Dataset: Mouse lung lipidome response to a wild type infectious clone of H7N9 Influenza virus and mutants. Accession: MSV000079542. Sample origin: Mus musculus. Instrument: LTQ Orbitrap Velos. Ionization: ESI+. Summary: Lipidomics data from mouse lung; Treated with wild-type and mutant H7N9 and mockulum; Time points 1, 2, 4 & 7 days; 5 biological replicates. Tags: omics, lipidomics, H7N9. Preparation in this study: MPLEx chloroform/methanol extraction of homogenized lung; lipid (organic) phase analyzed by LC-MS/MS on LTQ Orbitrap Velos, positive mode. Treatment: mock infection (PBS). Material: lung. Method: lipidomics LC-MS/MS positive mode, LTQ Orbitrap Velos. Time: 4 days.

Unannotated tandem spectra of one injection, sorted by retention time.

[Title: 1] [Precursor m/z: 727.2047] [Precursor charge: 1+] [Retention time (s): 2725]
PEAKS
543.585=0.08
544.459=0.08
548.526=0.05
629.694=0.09
667.505=0.62
668.455=0.36
681.554=0.55
682.530=1.00
683.289=0.06
709.672=0.06

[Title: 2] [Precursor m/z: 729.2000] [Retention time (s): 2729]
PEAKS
184.080=1.00
184.941=0.08
588.608=0.08
631.622=0.13
669.442=0.43
670.532=0.18
683.621=0.20
684.566=0.35
710.581=0.08
711.513=0.24

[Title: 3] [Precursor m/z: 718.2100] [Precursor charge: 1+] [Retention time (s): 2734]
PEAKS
183.995=1.00
355.091=0.12
356.192=0.15
357.170=0.19
373.080=0.32
374.014=0.15
577.712=0.14
620.653=0.22
699.844=0.14
700.581=0.31

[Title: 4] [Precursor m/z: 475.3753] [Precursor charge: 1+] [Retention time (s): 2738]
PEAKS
85.106=0.25
99.090=0.42
141.081=0.70
155.057=0.40
169.100=0.49
289.086=1.00
303.129=0.51
307.222=0.50
317.120=0.79
335.173=0.27

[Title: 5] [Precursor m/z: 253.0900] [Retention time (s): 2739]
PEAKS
169.085=0.09
177.169=0.07
193.122=0.14
194.984=0.61
197.085=0.07
207.206=0.14
211.015=0.88
217.257=0.14
225.182=0.06
235.144=1.00

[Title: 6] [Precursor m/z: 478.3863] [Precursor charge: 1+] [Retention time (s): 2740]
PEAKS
97.064=0.44
99.043=0.29
100.112=1.00
113.058=0.24
149.022=0.53
184.072=0.32
285.236=0.22
369.025=0.25
454.109=0.25
478.389=0.36

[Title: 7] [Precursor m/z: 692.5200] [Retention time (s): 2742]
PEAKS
183.988=1.00
674.547=0.04
675.620=0.02

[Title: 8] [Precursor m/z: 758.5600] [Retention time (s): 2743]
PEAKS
184.023=1.00
185.006=0.22
185.997=0.09
281.024=0.14
429.153=0.09
503.097=0.18
504.177=0.03
617.657=0.04
699.610=0.07
740.849=0.03

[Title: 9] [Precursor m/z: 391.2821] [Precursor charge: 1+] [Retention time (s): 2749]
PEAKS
113.102=0.35
148.978=0.96
166.961=0.19
260.997=0.26
279.114=1.00
373.233=0.07

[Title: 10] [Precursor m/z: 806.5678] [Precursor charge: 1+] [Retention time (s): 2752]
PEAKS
184.040=1.00
206.940=0.05
221.976=0.05
389.366=0.10
418.322=0.14
621.590=0.14
701.623=0.05
719.536=0.08
747.585=0.06
788.675=0.19

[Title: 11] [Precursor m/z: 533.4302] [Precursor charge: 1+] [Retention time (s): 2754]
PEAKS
445.318=0.17
459.368=0.09
473.449=0.21
475.471=0.16
487.539=0.10
488.408=0.55
497.398=0.15
515.506=1.00
516.365=0.41
525.076=0.18

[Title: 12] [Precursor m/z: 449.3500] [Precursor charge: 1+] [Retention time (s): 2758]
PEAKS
85.121=0.27
99.043=0.23
141.098=0.73
142.104=0.62
289.170=0.54
290.181=1.00
291.118=0.93
308.175=0.37
309.147=0.46
431.364=0.56
